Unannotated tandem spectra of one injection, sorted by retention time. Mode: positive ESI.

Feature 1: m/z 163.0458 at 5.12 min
MZ	RA
80.9455	7
84.9600	4
105.0335	5
116.9663	11
122.0193	7
138.0338	6
139.9820	23
140.0297	100
163.0456	61

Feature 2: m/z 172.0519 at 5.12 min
MZ	RA
56.9655	13
71.9299	22
88.9529	34
89.9402	42
107.9505	42
121.0048	11
125.9609	28
130.0099	21
130.9664	81
148.9769	100

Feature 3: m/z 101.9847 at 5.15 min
MZ	RA
56.9655	100
70.0131	16
79.0184	47
88.0235	26

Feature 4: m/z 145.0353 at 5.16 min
MZ	RA
60.9871	5
62.9297	2
78.9975	7
97.0079	12
104.0088	4
121.9662	6
122.0193	100
140.0297	2
145.0352	14

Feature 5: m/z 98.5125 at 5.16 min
MZ	RA
56.9655	100

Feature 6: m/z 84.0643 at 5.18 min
MZ	RA
54.9392	4
56.0502	100

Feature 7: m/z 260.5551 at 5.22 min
MZ	RA
56.9654	8
202.0019	14
211.0074	100
220.0126	37
226.0303	21
230.0269	26
235.0359	33
239.0327	6
249.0464	19
258.0516	9

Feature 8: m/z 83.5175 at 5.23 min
MZ	RA
55.0550	36
56.0502	100
61.0459	31
66.9005	25

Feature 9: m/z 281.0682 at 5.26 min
MZ	RA
202.0017	13
211.0074	100
220.0127	41
226.0306	14
230.0270	30
234.9508	8
235.0359	26
239.0323	7
249.0465	34
258.0518	17

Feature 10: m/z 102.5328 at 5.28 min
MZ	RA
56.9655	100
70.0131	11
71.0604	2
79.0183	33
88.0236	17

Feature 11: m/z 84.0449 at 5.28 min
MZ	RA
56.0502	19
67.0259	1
67.0296	1
75.9628	1
84.0449	100

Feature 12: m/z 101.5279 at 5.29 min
MZ	RA
56.9655	100
59.0610	2
70.0131	16
79.0183	48
88.0236	15

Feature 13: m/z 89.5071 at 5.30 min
MZ	RA
61.0291	26
70.0656	4
72.0449	16
72.0813	100

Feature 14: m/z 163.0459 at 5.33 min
MZ	RA
80.9456	6
84.9603	5
105.0338	8
116.9663	10
122.0192	6
138.0341	6
139.9821	21
140.0297	100
163.0457	57

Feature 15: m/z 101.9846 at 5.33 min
MZ	RA
56.9655	100
70.0131	15
79.0184	46
88.0236	23

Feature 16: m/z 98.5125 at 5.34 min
MZ	RA
56.9655	100
70.0658	2

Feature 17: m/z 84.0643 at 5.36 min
MZ	RA
56.0502	100
67.0552	4

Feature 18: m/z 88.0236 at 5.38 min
MZ	RA
60.0452	6
70.0657	100
71.0133	27

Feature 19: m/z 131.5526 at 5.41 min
MZ	RA
60.9871	3
69.0705	4
78.9974	4
80.9930	4
86.0968	54
97.0080	11
99.0035	53
104.0087	4
120.0235	3
122.0193	100

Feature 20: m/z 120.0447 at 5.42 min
MZ	RA
102.0915	100
120.0446	32

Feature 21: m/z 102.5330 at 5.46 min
MZ	RA
56.9655	100
70.0131	12
71.0635	6
79.0183	39
88.0235	27

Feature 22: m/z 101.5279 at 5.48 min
MZ	RA
56.9654	100
59.0610	2
70.0131	16
79.0183	49
88.0235	16

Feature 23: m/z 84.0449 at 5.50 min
MZ	RA
56.0502	22
84.0448	100

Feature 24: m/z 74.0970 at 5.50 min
MZ	RA
56.0501	24
57.0342	10
57.0705	1
67.0597	1
71.6280	1
74.0969	100

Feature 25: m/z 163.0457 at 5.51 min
MZ	RA
80.9453	7
84.9600	4
105.0337	10
116.9662	11
122.0193	9
138.0341	9
139.9820	19
140.0297	100
163.0456	59

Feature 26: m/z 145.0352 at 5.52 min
MZ	RA
60.9872	4
62.9298	3
78.9975	6
84.9601	2
97.0079	12
104.0089	4
121.9662	7
122.0193	100
140.0297	2
145.0351	16

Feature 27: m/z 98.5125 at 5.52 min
MZ	RA
56.9655	100
70.0657	3

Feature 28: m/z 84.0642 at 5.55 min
MZ	RA
56.0502	100
57.0706	3
67.0548	4

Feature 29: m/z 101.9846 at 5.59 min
MZ	RA
56.9655	100
70.0131	16
79.0184	49
88.0235	21

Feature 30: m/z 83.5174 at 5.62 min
MZ	RA
56.0502	100
61.8484	39
66.9770	48
68.4314	47

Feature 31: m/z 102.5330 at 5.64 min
MZ	RA
56.9655	100
70.0132	12
79.0184	44
88.0235	18

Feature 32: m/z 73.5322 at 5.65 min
MZ	RA
56.0503	100
57.0342	38
65.4452	10
70.0689	54

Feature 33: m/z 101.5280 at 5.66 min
MZ	RA
56.9655	100
59.0610	4
70.0131	16
79.0183	48
88.0235	16

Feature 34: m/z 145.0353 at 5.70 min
MZ	RA
60.9871	4
62.9297	3
78.9975	7
84.9600	3
97.0079	11
104.0087	4
121.9662	8
122.0193	100
140.0296	2
145.0351	17

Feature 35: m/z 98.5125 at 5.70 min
MZ	RA
56.9655	100
70.0657	3

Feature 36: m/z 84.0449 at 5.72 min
MZ	RA
56.0502	21
57.0707	1
84.0448	100

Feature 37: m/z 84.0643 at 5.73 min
MZ	RA
56.0502	100

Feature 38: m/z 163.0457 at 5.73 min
MZ	RA
56.9654	2
80.9455	6
84.9600	4
105.0339	10
116.9662	9
122.0195	7
138.0338	10
139.9821	21
140.0297	100
163.0457	59

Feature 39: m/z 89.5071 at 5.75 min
MZ	RA
61.0291	21
70.0656	6
72.0449	17
72.0813	100

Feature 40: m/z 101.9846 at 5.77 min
MZ	RA
56.9655	100
70.0131	15
79.0184	47
88.0235	19

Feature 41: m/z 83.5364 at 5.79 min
MZ	RA
56.0503	100
60.2870	22
67.7006	25
67.7833	22
67.8303	20
71.3419	23

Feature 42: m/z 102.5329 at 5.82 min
MZ	RA
56.9655	100
70.0132	10
79.0183	44
88.0236	22

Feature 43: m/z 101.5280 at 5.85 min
MZ	RA
56.9655	100
59.0610	4
70.0131	15
79.0184	47
88.0236	16

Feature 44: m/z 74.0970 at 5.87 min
MZ	RA
56.0502	18
57.0342	10
57.0706	1
74.0969	100

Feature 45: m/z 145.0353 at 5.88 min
MZ	RA
60.9871	3
62.9296	5
78.9975	8
84.9600	3
97.0079	13
104.0089	4
121.9662	11
122.0193	100
140.0293	2
145.0351	20

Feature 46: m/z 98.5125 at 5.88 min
MZ	RA
56.9655	100
57.0454	3

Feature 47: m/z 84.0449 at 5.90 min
MZ	RA
56.0502	20
60.9499	1
84.0448	100

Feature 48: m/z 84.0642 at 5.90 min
MZ	RA
56.0502	100
72.9881	4

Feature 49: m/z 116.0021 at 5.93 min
MZ	RA
56.9654	19
58.0659	3
60.0450	5
66.0196	2
70.0657	100
70.9849	6
74.0241	4
75.0019	3
88.0760	4

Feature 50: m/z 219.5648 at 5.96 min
MZ	RA
56.9655	20
84.9602	6
95.0493	12
105.0338	100
106.0371	7
163.0278	8
172.9522	5
187.0275	6
197.0120	31
215.0223	8

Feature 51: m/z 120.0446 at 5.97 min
MZ	RA
56.0504	6
92.0499	10
102.0915	100
120.0446	10

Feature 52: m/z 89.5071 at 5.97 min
MZ	RA
61.0291	29
70.0655	11
72.0448	9
72.0813	100

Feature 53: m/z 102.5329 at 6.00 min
MZ	RA
56.9655	100
70.0131	13
79.0184	41
88.0235	26

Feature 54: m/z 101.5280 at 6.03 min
MZ	RA
56.9655	100
59.0610	4
70.0131	15
79.0183	47
88.0235	16

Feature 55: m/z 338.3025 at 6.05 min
MZ	RA
56.9654	1
71.0979	1
84.9600	1
99.0636	1
153.1644	1
268.1694	1
314.8760	1
314.9099	1
338.3024	100

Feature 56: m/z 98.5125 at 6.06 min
MZ	RA
56.9655	100
57.0454	3
70.0656	2

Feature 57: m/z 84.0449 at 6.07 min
MZ	RA
56.0502	22
56.9731	1
58.9744	1
84.0448	100

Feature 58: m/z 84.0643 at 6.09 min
MZ	RA
56.0502	100
56.9828	4

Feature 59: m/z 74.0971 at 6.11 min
MZ	RA
56.0502	20
57.0342	9
57.0707	1
59.0535	1
71.7813	2
74.0970	100

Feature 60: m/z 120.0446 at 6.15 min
MZ	RA
96.9956	9
102.0918	100
120.0445	16

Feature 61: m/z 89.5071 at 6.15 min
MZ	RA
61.0290	38
72.0449	13
72.0813	100
79.0527	5

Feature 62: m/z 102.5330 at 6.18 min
MZ	RA
56.9655	100
70.0131	7
71.0615	5
79.0183	33
88.0236	17

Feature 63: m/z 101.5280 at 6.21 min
MZ	RA
56.9655	100
59.0610	4
70.0131	16
79.0183	48
88.0235	17

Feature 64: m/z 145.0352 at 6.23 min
MZ	RA
60.9870	3
62.9297	8
78.9975	5
97.0079	13
104.0087	4
120.0235	2
121.9661	16
122.0193	100
140.0301	3
145.0351	21

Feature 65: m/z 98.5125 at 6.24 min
MZ	RA
56.9655	100
57.0454	4
70.0657	4

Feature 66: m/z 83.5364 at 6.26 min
MZ	RA
55.0548	9
56.0502	100
64.0716	5

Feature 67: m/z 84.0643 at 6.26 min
MZ	RA
56.0502	100

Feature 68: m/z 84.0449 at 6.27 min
MZ	RA
56.0502	21
84.0448	100

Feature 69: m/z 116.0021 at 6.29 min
MZ	RA
56.9655	11
58.0658	3
60.0451	4
70.0657	100
71.0498	3
74.0243	5
75.0016	2
88.0761	4
98.0603	2

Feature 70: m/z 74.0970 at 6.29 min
MZ	RA
56.0502	17
57.0342	9
71.5617	2
74.0969	100

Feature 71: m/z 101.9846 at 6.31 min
MZ	RA
56.9655	100
70.0131	13
79.0183	54
88.0235	22

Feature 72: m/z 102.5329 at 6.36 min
MZ	RA
56.9655	100
70.0132	8
79.0184	41
88.0236	18

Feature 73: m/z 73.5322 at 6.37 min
MZ	RA
56.0502	100
57.0342	25
70.4461	67

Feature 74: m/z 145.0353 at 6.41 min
MZ	RA
60.9871	4
62.9297	10
78.9974	6
84.9599	3
97.0079	13
104.0088	4
120.0238	3
121.9662	19
122.0193	100
145.0351	22

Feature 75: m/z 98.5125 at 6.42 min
MZ	RA
56.9654	100
57.0454	2
70.0656	2

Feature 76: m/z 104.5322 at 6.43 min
MZ	RA
58.0657	11
60.0816	13
60.9583	100
61.0402	3
72.0095	8
81.0147	32
90.0198	18
95.0496	2

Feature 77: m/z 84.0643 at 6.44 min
MZ	RA
56.0502	100

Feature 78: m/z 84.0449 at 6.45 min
MZ	RA
56.0502	23
84.0448	100

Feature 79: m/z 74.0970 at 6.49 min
MZ	RA
56.0501	14
57.0342	7
57.0705	1
74.0969	100

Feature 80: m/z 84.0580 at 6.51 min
MZ	RA
56.0502	78
69.0578	3
84.0559	100

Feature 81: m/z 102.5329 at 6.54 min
MZ	RA
56.9655	100
70.0130	10
79.0183	35
88.0235	17

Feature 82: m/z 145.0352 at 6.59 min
MZ	RA
60.9871	4
62.9297	12
78.9975	6
97.0079	14
103.9557	4
104.0089	4
121.9662	29
122.0193	100
140.0296	4
145.0351	26

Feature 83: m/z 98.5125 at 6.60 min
MZ	RA
56.9655	100
57.0454	5
81.0452	2

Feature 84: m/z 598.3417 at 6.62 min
MZ	RA
56.9655	21
84.9600	100
493.2975	24
511.3087	44
529.3190	91
531.3346	18
547.3309	18
557.3140	37
575.3247	79
598.3388	18

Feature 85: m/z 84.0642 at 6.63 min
MZ	RA
56.0501	100
67.0547	5

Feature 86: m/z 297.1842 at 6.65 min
MZ	RA
84.9601	81
158.9275	50
176.9382	56
204.9329	26
214.9173	21
222.9432	11
232.9277	100
250.9382	43
255.9436	35
273.9545	13

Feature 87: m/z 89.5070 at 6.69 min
MZ	RA
61.0291	32
70.0656	7
72.0449	19
72.0813	100

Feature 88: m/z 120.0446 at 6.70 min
MZ	RA
58.0658	6
74.0604	7
102.0917	100
120.0441	9

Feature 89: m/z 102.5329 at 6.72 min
MZ	RA
56.9655	100
70.0131	10
79.0183	39
88.0234	22

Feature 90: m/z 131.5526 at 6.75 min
MZ	RA
69.0705	5
78.9977	2
86.0968	100
97.0080	7
99.0035	27
104.0087	2
122.0193	55

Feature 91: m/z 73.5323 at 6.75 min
MZ	RA
51.2733	12
56.0502	100
57.0344	15

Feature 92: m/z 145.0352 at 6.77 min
MZ	RA
60.9871	4
62.9297	15
78.9976	5
84.9601	4
97.0079	12
103.9556	6
121.9662	41
122.0193	100
140.0296	3
145.0352	26

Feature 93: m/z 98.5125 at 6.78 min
MZ	RA
56.9655	100
57.0454	3
70.0657	2

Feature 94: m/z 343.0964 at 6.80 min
MZ	RA
56.9655	67
149.0484	41
197.0118	28
253.0742	87
271.0847	28
276.0901	23
279.0534	57
297.0639	100
302.0691	30
320.0797	26

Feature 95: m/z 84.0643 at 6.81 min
MZ	RA
56.0502	100
67.0550	6

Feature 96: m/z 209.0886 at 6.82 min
MZ	RA
56.9655	7
57.0705	6
84.9601	100
85.9635	14
102.9706	17
125.9862	15
126.9896	3
143.9968	16
144.9998	8
167.0128	7

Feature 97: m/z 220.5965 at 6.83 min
MZ	RA
56.9655	55
57.0706	100
90.9770	32
130.0100	9
131.0379	8
149.0482	14
153.0257	8
179.0016	9
197.0120	29
215.0226	7

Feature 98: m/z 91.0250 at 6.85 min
MZ	RA
62.0036	23
65.0392	100
70.9022	90
78.9118	24
89.0808	26

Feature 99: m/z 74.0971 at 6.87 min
MZ	RA
56.0502	12
57.0342	7
57.0366	1
57.0705	1
69.8451	7
74.0970	100

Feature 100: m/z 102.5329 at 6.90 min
MZ	RA
56.9655	100
70.0131	17
79.0183	44
88.0236	22

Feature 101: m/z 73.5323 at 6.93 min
MZ	RA
56.0502	100
56.0583	13
57.0342	45
59.7280	10
65.4482	10
69.7887	90

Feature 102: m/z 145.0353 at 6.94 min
MZ	RA
62.9297	27
78.9976	7
84.9601	6
97.0080	12
103.9559	6
104.0091	4
121.9662	57
122.0193	100
145.0351	27

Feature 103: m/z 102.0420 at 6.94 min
MZ	RA
56.9655	100
70.0131	13
79.0184	47
88.0236	20

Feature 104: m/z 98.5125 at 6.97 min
MZ	RA
56.9655	100
57.0453	6
70.0657	3
71.0497	2

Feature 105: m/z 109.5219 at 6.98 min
MZ	RA
69.0453	3
72.9375	4
77.9991	10
86.0067	4
87.0044	100
90.9480	3
96.0097	11
98.0138	3

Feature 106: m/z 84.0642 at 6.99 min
MZ	RA
56.0502	100
81.8734	5

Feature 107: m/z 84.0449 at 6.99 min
MZ	RA
56.0502	25
84.0448	100

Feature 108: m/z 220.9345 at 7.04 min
MZ	RA
56.9655	7
57.0706	10
90.9770	100
95.0859	2
156.9738	2
174.9849	11
198.0014	6

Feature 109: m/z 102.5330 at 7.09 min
MZ	RA
56.9655	100
70.0132	14
79.0184	49
88.0234	22

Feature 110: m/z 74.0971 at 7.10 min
MZ	RA
56.0502	13
57.0342	5
57.0706	1
71.3982	2
74.0970	100

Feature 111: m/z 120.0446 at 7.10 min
MZ	RA
74.0606	11
102.0915	100
120.0447	25

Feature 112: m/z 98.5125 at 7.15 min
MZ	RA
56.9655	100
57.0454	9
70.0657	9

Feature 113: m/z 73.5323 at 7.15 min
MZ	RA
51.8754	12
56.0502	100
57.0342	23
61.5454	13
70.0888	52
70.0930	73

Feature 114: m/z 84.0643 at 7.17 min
MZ	RA
56.0502	100
69.8801	35
75.0205	5

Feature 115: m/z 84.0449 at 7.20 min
MZ	RA
56.0502	26
70.9616	1
73.0486	1
84.0448	100

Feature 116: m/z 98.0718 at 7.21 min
MZ	RA
56.9655	100
57.0454	3
70.0657	6
98.0716	86

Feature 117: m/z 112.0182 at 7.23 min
MZ	RA
56.9655	12
77.0134	28
78.9555	5
86.0186	7
89.0023	100
98.0076	62
100.0111	6
112.0180	9

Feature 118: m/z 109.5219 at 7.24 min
MZ	RA
69.0453	4
72.9376	5
77.9992	13
86.0066	4
87.0045	100
90.9482	3
96.0097	13
98.0140	4

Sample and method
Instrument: Q Exactive Plus
Extract: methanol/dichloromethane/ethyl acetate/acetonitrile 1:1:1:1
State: MO
Material: backyard soil
Setting: city: Blue Springs
Method: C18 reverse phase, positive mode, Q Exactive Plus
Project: Universtiy of Oklahoma USA soils 2019
